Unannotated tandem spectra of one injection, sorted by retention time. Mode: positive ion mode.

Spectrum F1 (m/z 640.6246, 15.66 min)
119.028:17 120.031:10 133.045:24 135.041:9 141.106:9 149.039:33 157.135:10 171.150:13 185.131:13 199.184:9 217.191:13 227.214:12 241.232:12 295.281:10 307.133:9 307.882:9 309.296:15 310.156:9 311.165:9 311.311:67 312.312:28 313.201:10 313.292:17 313.314:12 329.321:100 330.323:9 376.745:13 384.678:9 387.307:10 388.306:14 463.064:9 479.096:9 501.080:9 507.319:10 605.428:9 640.631:10

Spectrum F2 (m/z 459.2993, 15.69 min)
211.139:20 240.077:18 301.051:16 310.158:31 314.177:16 328.169:28 336.174:35 338.187:100 357.797:15 362.729:17 371.199:16 371.896:16 373.947:23 374.168:44 375.006:24 375.170:17 382.890:20 387.208:17 391.204:16 393.786:17 399.742:23 403.240:16 403.822:22 408.123:23 415.200:89 415.238:29 416.197:31 416.222:48 417.193:38 417.227:36 419.729:18 419.874:16 433.205:51 434.210:17 434.245:16 435.201:47

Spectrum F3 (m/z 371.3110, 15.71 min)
121.059:32 128.981:28 129.048:82 140.023:28 141.966:62 143.003:28 152.926:27 156.095:53 159.975:41 165.084:29 169.995:37 182.034:33 184.013:35 192.957:29 198.028:51 202.953:100 211.063:32 213.885:32 214.014:35 231.826:27 236.828:28 241.080:33 241.857:27 247.796:32 248.000:27 250.848:39 254.921:30 260.046:28 264.892:35 267.005:35 278.838:27 284.866:34 285.008:30 296.220:28 335.937:29 369.391:35

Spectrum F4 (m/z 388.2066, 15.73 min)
129.049:30 147.059:26 149.018:100 167.029:69 169.998:9 225.179:8 226.061:10 241.178:21 243.193:11 258.991:9 259.187:32 259.986:12 268.112:9 282.016:14 282.940:10 293.848:8 295.191:9 304.844:9 307.811:14 309.940:9 310.156:27 311.161:30 314.192:8 315.996:9 324.852:10 327.785:9 330.091:9 332.894:8 335.187:9 348.148:8 351.193:9 367.213:10 369.210:15 371.203:9 371.778:9 373.199:10

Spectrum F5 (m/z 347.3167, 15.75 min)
110.957:46 115.949:54 135.109:40 154.912:35 161.971:36 172.856:81 179.920:35 183.958:38 184.984:36 185.167:36 190.868:50 202.873:48 204.808:43 208.024:38 214.870:44 223.841:42 226.820:36 227.196:66 228.097:42 240.989:64 243.010:57 243.809:38 245.839:75 245.960:67 249.871:40 253.231:51 253.852:35 257.953:42 257.973:66 259.852:36 260.127:38 260.823:36 263.935:36 278.867:48 284.293:100 287.918:36

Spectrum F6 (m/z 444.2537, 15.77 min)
186.902:13 226.059:34 240.077:20 248.007:16 254.094:18 302.820:14 310.158:100 311.161:24 312.154:15 312.171:13 328.165:55 329.321:19 336.174:22 338.188:16 361.760:14 369.197:21 372.195:37 374.800:15 387.164:75 388.166:17 400.211:24 400.762:15 400.962:13 401.222:27 401.256:15 402.204:67 403.208:16 405.172:67 406.174:45 407.171:24 420.218:42 423.183:70 424.183:19 425.178:24 425.221:13 444.255:20

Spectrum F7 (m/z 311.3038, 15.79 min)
129.120:26 131.923:41 141.965:27 153.124:46 155.133:24 161.128:34 165.945:26 166.081:27 169.985:23 185.890:37 191.176:24 195.959:28 200.084:35 208.014:24 209.186:23 212.951:27 215.110:24 223.870:32 224.830:41 241.188:30 246.092:32 249.829:25 250.828:25 254.866:48 256.260:100 258.856:25 261.219:31 268.812:25 270.022:24 272.876:60 273.023:25 274.145:26 277.215:27 279.230:82 280.230:24 297.240:42

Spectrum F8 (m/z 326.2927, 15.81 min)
135.075:14 174.986:17 183.093:22 190.836:16 213.975:13 227.059:13 235.843:16 236.912:13 240.064:13 242.794:51 243.051:14 243.940:22 244.795:22 245.096:16 246.861:16 247.801:13 247.880:16 260.807:37 262.803:20 264.121:29 264.871:24 267.263:16 270.274:23 275.266:21 278.818:16 279.091:78 280.092:22 285.276:100 286.282:23 292.119:13 302.189:13 303.288:18 311.310:25 323.091:13 324.323:17 326.296:19

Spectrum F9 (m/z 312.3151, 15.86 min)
132.060:27 143.945:17 145.925:21 166.938:18 167.940:19 185.889:22 185.993:25 193.958:25 195.133:21 221.186:27 223.061:22 223.848:18 225.844:27 226.066:35 226.828:21 229.099:19 234.762:20 242.040:18 243.876:34 246.061:22 246.095:18 254.866:42 255.883:25 256.261:100 257.265:37 259.866:31 267.193:17 269.845:18 269.897:25 274.089:43 274.911:19 275.199:25 277.215:23 279.230:54 298.240:17 307.902:17

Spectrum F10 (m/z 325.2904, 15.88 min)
113.933:27 120.075:35 141.953:24 146.038:24 149.091:26 162.826:25 163.146:24 166.928:43 169.997:35 172.855:38 177.943:24 178.824:28 178.935:26 180.841:33 180.886:25 182.017:26 184.870:26 185.866:26 187.107:34 188.900:32 189.882:24 190.868:46 191.942:24 196.847:35 204.978:25 207.096:24 208.832:29 213.069:33 217.122:27 227.879:27 236.027:25 242.794:33 244.795:28 249.876:37 265.844:26 279.090:100

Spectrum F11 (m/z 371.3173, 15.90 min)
129.050:59 147.059:54 155.982:27 164.018:24 180.019:24 184.014:45 192.957:38 198.029:55 215.974:100 227.064:24 227.125:91 230.049:23 240.078:98 245.888:25 250.999:25 253.849:27 254.095:27 255.828:32 260.810:25 268.112:35 269.912:34 271.127:46 275.889:29 279.030:23 279.844:28 290.019:26 291.050:27 297.225:33 299.127:25 309.148:31 311.160:24 311.864:27 326.123:31 340.055:26 368.392:37 369.391:26

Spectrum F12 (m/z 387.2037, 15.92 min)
129.049:34 147.059:17 149.017:100 167.029:51 168.031:10 168.062:9 203.979:8 211.140:11 228.870:8 240.080:9 241.177:44 243.194:17 258.024:11 259.187:16 269.114:9 279.155:16 284.108:8 296.884:7 303.036:12 304.820:8 309.172:12 310.160:15 326.037:8 330.080:9 330.997:11 331.968:8 342.370:8 346.034:8 349.951:8 351.204:11 361.198:8 367.212:8 369.212:8 371.170:11 371.229:9 385.340:8

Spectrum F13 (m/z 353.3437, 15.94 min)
127.088:9 129.104:1 143.120:4 157.135:3 171.151:3 175.148:2 185.168:4 199.183:6 213.199:4 217.193:2 227.199:3 227.215:5 231.211:3 241.231:5 245.226:3 259.242:5 269.263:2 273.259:2 281.265:1 283.279:3 287.274:1 291.047:3 293.042:3 301.288:1 309.295:7 310.299:2 311.311:92 312.314:22 313.312:4 314.313:2 329.322:100 330.325:26 331.321:4 336.193:2 347.333:2 353.341:8

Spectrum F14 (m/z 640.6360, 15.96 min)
149.039:2 306.897:2 311.161:1 311.311:15 312.312:2 313.288:4 314.290:2 329.322:16 330.322:2 331.301:2 371.317:7 385.328:2 387.312:6 388.312:2 403.344:2 404.054:1 406.331:2 431.455:1 507.318:10 508.318:3 518.746:2 526.550:2 544.167:2 555.968:2 557.208:1 566.910:1 579.736:2 602.376:1 605.428:5 606.429:4 607.424:4 607.985:1 610.057:1 616.980:2 623.439:2 640.634:100

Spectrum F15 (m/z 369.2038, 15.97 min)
129.048:38 170.002:18 184.015:27 198.030:41 212.046:55 215.974:26 217.973:18 226.061:62 227.028:21 227.124:100 228.128:35 240.076:24 241.080:45 241.177:20 246.015:19 252.099:26 253.083:18 253.996:19 254.092:49 257.068:18 260.877:26 268.109:36 271.129:69 273.218:18 281.863:24 301.037:19 307.156:20 310.156:53 323.224:18 327.210:44 328.159:21 331.814:20 346.181:19 347.814:19 355.067:20 364.183:19

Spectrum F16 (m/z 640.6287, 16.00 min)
133.043:3 149.039:2 165.082:1 239.231:2 292.065:2 311.160:3 311.310:17 312.315:3 329.322:22 330.325:2 371.314:4 385.333:1 387.312:4 388.818:2 405.324:2 406.324:1 507.318:8 508.324:5 509.316:2 516.048:2 529.081:2 546.512:1 550.821:2 557.681:1 559.781:2 563.799:1 576.694:1 595.460:2 598.136:1 605.428:16 606.430:9 607.429:4 620.389:2 637.296:2 638.431:2 640.633:100

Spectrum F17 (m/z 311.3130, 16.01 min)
120.005:27 123.007:21 134.967:22 147.011:25 149.129:21 160.986:24 162.976:24 164.868:100 168.864:38 168.892:40 169.063:27 169.870:27 177.976:24 183.865:54 183.901:23 183.926:23 193.118:22 195.836:22 196.936:25 197.892:23 200.159:36 211.013:23 213.964:22 215.053:22 219.984:33 220.052:26 227.880:22 242.840:29 250.897:37 256.260:89 257.266:31 265.855:22 270.040:22 270.275:23 286.920:25 295.187:28

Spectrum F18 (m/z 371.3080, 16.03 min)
120.003:47 130.977:45 142.002:54 153.133:48 160.984:71 169.997:54 172.003:44 173.991:100 181.973:48 184.013:81 193.964:48 195.064:45 196.925:45 198.049:86 203.957:42 210.004:92 214.854:42 215.970:53 224.044:46 225.054:42 228.895:61 233.087:44 240.974:44 249.830:42 250.849:45 253.996:59 256.259:55 258.914:43 265.086:61 266.994:53 270.805:42 279.100:42 282.835:94 295.951:48 302.059:46 368.386:86

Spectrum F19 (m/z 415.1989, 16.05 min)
127.144:23 149.019:57 169.998:26 211.911:27 212.046:26 226.060:23 234.068:27 234.984:24 255.824:23 271.150:71 292.197:24 295.196:26 296.139:26 300.946:29 310.158:80 311.161:75 311.998:24 312.164:47 313.059:27 318.836:28 328.171:47 329.170:43 338.190:35 340.240:46 348.861:28 352.169:24 366.132:24 370.198:100 372.199:25 376.982:27 388.207:49 389.215:35 393.204:24 397.292:57 400.186:24 413.270:36

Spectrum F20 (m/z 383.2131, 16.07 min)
129.048:55 195.117:60 212.045:63 224.992:41 226.061:100 227.122:60 240.079:39 243.010:31 252.073:37 254.092:43 259.188:85 261.792:32 261.835:31 273.837:36 283.037:32 287.127:35 287.153:37 295.191:54 296.194:42 299.771:33 300.135:42 301.130:34 302.967:32 304.841:41 310.159:78 327.812:32 328.167:47 341.160:31 344.161:31 347.062:33 359.176:42 363.131:33 363.310:44 369.194:33 373.713:31 380.208:43

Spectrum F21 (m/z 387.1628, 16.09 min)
129.049:47 147.059:34 149.018:100 167.029:20 205.988:7 212.042:8 225.062:7 241.176:26 243.191:13 259.188:24 263.019:7 265.863:7 266.168:11 279.160:11 293.886:7 294.783:10 295.803:12 297.008:7 308.136:7 310.157:27 325.830:8 326.954:7 328.170:7 335.189:10 343.189:14 344.193:8 345.941:7 346.129:8 355.186:11 363.167:8 367.174:8 371.223:8 373.140:9 373.197:10 379.365:7 384.225:7

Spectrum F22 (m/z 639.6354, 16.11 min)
133.045:2 149.041:1 164.013:1 199.181:1 206.107:1 301.094:1 310.158:1 311.163:1 311.311:9 312.312:1 329.321:10 330.323:1 331.330:1 338.188:2 371.316:3 372.318:1 385.329:2 387.311:3 405.320:1 458.899:1 507.319:4 508.327:1 509.321:1 512.930:1 541.252:1 545.866:1 576.862:1 582.716:1 583.717:1 598.029:1 601.690:1 605.427:5 606.425:2 608.429:1 623.439:1 639.631:100

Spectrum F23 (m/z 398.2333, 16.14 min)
141.953:70 157.007:15 160.950:14 169.998:47 182.069:17 188.009:38 195.121:13 198.028:41 217.029:15 226.060:34 238.060:15 238.099:18 240.077:21 254.095:38 256.257:14 266.166:62 268.108:20 291.045:27 310.156:100 311.162:31 313.166:38 314.152:13 316.161:16 317.175:18 319.172:31 320.243:16 323.005:15 331.177:34 333.174:16 335.794:14 337.186:28 338.809:16 338.836:14 386.215:14 391.262:15 396.420:17

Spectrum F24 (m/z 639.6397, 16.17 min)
119.028:40 129.103:7 133.043:29 149.039:23 157.137:7 171.152:12 185.168:8 199.182:12 214.203:12 227.214:22 241.000:7 241.233:7 246.230:8 259.244:8 273.256:7 283.277:9 295.279:14 296.969:7 309.296:9 311.167:7 311.311:100 312.313:23 313.289:17 314.293:14 329.320:77 330.324:16 331.317:9 337.187:7 371.316:7 387.975:7 461.067:7 507.315:10 508.319:8 514.119:8 605.424:12 639.631:7

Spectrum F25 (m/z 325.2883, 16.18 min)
127.089:7 174.988:13 178.082:11 183.097:50 183.143:13 199.165:14 203.140:10 208.941:14 225.927:9 242.797:16 242.940:7 244.061:16 244.792:11 246.858:16 250.998:16 252.869:9 261.085:10 263.234:9 264.899:10 265.849:10 267.267:9 279.091:68 280.094:15 281.938:10 282.277:11 285.277:91 286.278:20 291.191:9 292.118:11 296.150:8 303.288:9 307.188:9 309.274:8 310.128:22 311.310:16 325.290:100

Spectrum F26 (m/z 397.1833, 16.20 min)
141.954:13 188.007:9 195.117:13 212.046:12 239.236:9 240.076:21 252.078:14 254.093:17 266.167:33 280.217:12 282.125:11 291.047:12 293.040:10 296.143:11 310.157:100 311.164:22 312.169:20 313.166:19 315.159:13 318.127:10 319.169:15 329.176:16 333.173:17 334.810:15 336.173:15 338.188:16 339.855:9 347.191:9 355.195:10 355.999:10 356.067:14 357.798:10 358.801:9 361.120:9 377.326:11 395.160:11

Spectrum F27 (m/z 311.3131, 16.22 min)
160.053:27 161.114:33 183.948:40 193.155:25 195.953:33 197.148:27 197.951:33 198.029:33 200.161:23 223.061:23 224.945:27 226.024:42 226.070:24 228.891:23 231.207:26 235.166:29 250.897:22 254.865:87 256.262:75 268.867:32 268.911:37 270.037:24 272.032:39 272.876:53 273.954:24 274.089:63 276.137:28 279.229:100 292.099:46 293.865:28 295.226:28 296.965:23 297.144:24 297.241:31 308.896:34 309.126:28

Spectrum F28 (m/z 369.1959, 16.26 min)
129.049:13 147.060:15 169.997:32 184.011:14 198.029:34 212.045:55 215.976:27 225.039:14 226.061:82 227.123:100 240.077:26 250.996:13 253.995:13 254.094:38 268.110:23 268.975:13 271.125:31 280.260:13 282.128:22 285.841:19 296.852:16 307.185:13 310.160:15 321.904:13 326.936:17 327.868:15 328.167:15 332.879:16 334.880:13 336.106:15 345.219:30 346.178:31 347.822:20 348.841:13 349.096:15 351.671:13

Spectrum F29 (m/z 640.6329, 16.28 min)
133.044:5 149.039:2 181.938:1 211.140:2 262.006:2 309.295:1 310.144:2 311.168:2 311.312:16 312.313:8 313.291:2 329.322:22 330.327:4 344.137:2 345.879:2 347.337:1 371.315:6 385.329:2 387.312:4 389.313:2 406.323:3 481.854:1 507.319:5 508.320:4 509.314:2 517.106:2 533.808:2 534.945:1 605.427:7 606.431:6 607.427:5 608.421:2 619.551:1 622.464:2 639.054:2 640.633:100

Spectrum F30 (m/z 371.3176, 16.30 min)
127.986:56 129.047:40 132.968:41 149.017:41 156.099:46 158.908:40 161.090:61 165.084:45 167.940:48 167.981:44 168.988:44 169.018:56 169.996:74 177.002:46 181.015:46 183.026:46 186.923:44 191.995:49 193.910:42 196.012:49 202.951:65 212.044:100 216.838:44 216.994:44 220.834:44 225.825:41 237.017:49 253.080:46 253.992:54 259.007:41 269.857:49 279.130:51 279.183:63 284.865:41 319.803:44 368.386:83

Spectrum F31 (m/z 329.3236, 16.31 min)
121.058:13 167.136:11 174.987:34 176.982:19 183.096:33 184.101:11 226.871:10 227.197:11 233.185:10 243.801:16 244.060:13 244.794:28 247.887:10 248.010:11 248.830:11 250.996:14 254.867:17 262.805:11 263.202:10 265.248:15 267.265:16 267.808:12 270.277:12 284.030:14 285.277:100 286.279:22 288.042:12 292.115:12 293.211:13 303.286:15 307.209:13 310.126:46 311.308:22 325.290:31 326.292:26 329.326:13

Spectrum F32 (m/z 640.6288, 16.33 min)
311.312:16 312.314:2 313.300:1 329.321:12 330.327:4 335.187:1 339.192:1 367.785:1 371.315:6 372.319:2 373.321:1 385.061:1 387.309:4 388.312:2 403.344:2 405.323:3 417.022:2 425.056:1 507.317:6 508.318:4 509.314:3 525.648:1 546.103:1 549.119:1 566.857:1 582.093:1 592.586:1 605.426:9 606.432:4 607.074:1 607.428:2 608.431:2 623.444:3 624.107:1 637.771:1 640.633:100

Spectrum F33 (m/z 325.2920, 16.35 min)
169.129:12 174.987:38 176.985:9 183.098:10 195.117:8 205.104:8 211.068:8 211.141:9 226.993:8 237.106:9 244.790:12 244.935:9 246.860:8 248.851:9 249.867:14 250.996:13 252.871:9 263.012:8 267.263:28 268.267:8 275.195:9 275.885:10 279.092:56 282.279:10 283.280:14 283.823:9 285.067:8 285.276:100 285.825:10 286.279:27 297.260:12 303.288:11 309.227:8 310.126:63 311.312:19 325.289:92

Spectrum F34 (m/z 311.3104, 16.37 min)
135.018:45 142.048:33 145.968:32 146.992:28 148.069:26 151.144:27 155.098:36 158.055:29 159.114:30 168.002:28 168.864:35 171.111:30 176.899:34 178.079:30 179.874:30 181.969:26 184.858:44 186.870:33 187.960:27 193.123:28 193.880:31 195.955:34 198.869:30 199.105:30 201.886:34 215.811:48 220.979:26 221.183:38 222.048:27 225.872:26 233.841:33 235.199:30 237.876:26 256.261:100 261.844:34 282.132:29

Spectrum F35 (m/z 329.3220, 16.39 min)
123.111:49 140.978:45 144.074:60 150.058:47 154.002:74 158.075:45 162.088:69 166.898:57 169.127:60 170.909:47 177.063:46 180.057:46 181.914:50 182.908:47 183.142:47 190.827:58 190.869:100 193.873:46 193.963:55 198.003:47 200.851:51 204.920:45 207.028:79 225.135:46 231.054:47 231.904:47 237.956:45 245.845:69 246.909:56 255.228:73 260.874:45 268.877:47 278.841:46 281.049:55 294.903:49 309.148:50

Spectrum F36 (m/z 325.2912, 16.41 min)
138.975:16 145.009:17 149.020:26 159.074:25 165.018:19 165.052:18 165.962:20 166.986:34 168.054:17 168.915:34 169.996:17 172.859:25 172.970:17 176.928:18 187.110:19 187.867:27 188.875:16 192.995:28 197.906:17 198.829:18 199.794:17 201.042:72 208.987:22 209.871:17 222.114:20 224.954:20 225.057:19 225.830:21 226.866:17 236.067:18 245.970:18 249.911:19 261.041:17 279.090:100 284.291:21 292.114:27

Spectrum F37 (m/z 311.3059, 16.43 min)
121.095:18 131.922:25 134.887:20 145.103:19 154.063:18 156.884:25 158.967:21 164.867:26 164.899:18 166.882:20 169.051:18 173.864:18 174.130:22 176.916:17 176.935:18 179.067:22 180.876:23 181.999:24 185.888:30 187.891:20 190.140:18 191.949:21 193.997:18 202.982:17 206.078:23 212.046:21 221.076:17 224.040:22 230.031:19 230.949:22 231.171:24 252.964:18 253.856:21 254.983:21 256.259:100 296.993:22

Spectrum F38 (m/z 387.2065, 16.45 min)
129.049:58 147.060:18 149.018:100 167.031:24 198.030:9 209.951:9 226.063:14 227.123:9 241.179:23 242.181:9 243.189:19 244.974:9 259.061:10 259.189:28 260.186:13 271.129:9 277.017:10 292.939:9 295.852:10 308.142:11 310.156:19 311.168:9 313.203:16 316.051:9 326.921:9 328.866:9 329.173:14 335.186:12 343.906:9 351.199:13 353.195:16 369.207:18 372.848:9 383.322:15 384.107:11 385.347:12

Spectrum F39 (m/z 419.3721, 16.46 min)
149.018:100 195.954:20 202.955:21 212.043:23 230.912:25 239.146:41 241.008:20 243.039:19 252.047:19 255.098:19 263.921:22 279.891:19 280.952:21 282.142:22 284.126:23 285.849:23 286.861:23 292.870:21 296.888:28 302.872:28 304.848:20 310.157:29 311.157:29 328.166:22 329.977:22 336.176:25 337.851:20 339.199:94 364.185:21 378.163:19 379.226:21 396.218:36 397.242:37 401.172:21 405.173:30 417.230:20

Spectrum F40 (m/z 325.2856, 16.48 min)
127.141:14 174.987:38 176.138:14 183.097:92 183.144:19 190.929:16 193.190:16 211.138:15 224.938:14 229.151:15 242.795:45 243.881:17 246.857:40 252.992:20 262.869:14 266.024:13 267.264:30 279.091:91 280.092:20 282.279:14 283.262:15 283.283:15 283.823:49 283.847:14 284.293:30 285.277:100 286.281:73 289.198:23 292.116:55 295.226:15 298.184:15 303.832:18 309.223:28 310.127:77 311.290:22 311.311:24

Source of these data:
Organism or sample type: Aspergillus fumigatus
Mass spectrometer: impact II
Sample: medium: YPD; strain: CBS144.89
Study: Aspergillus fumigatus CBS144.89 in different media
Tags: Aspergillus fumigatus, Aspergillus, Aspergillus nidulans FGSC A4
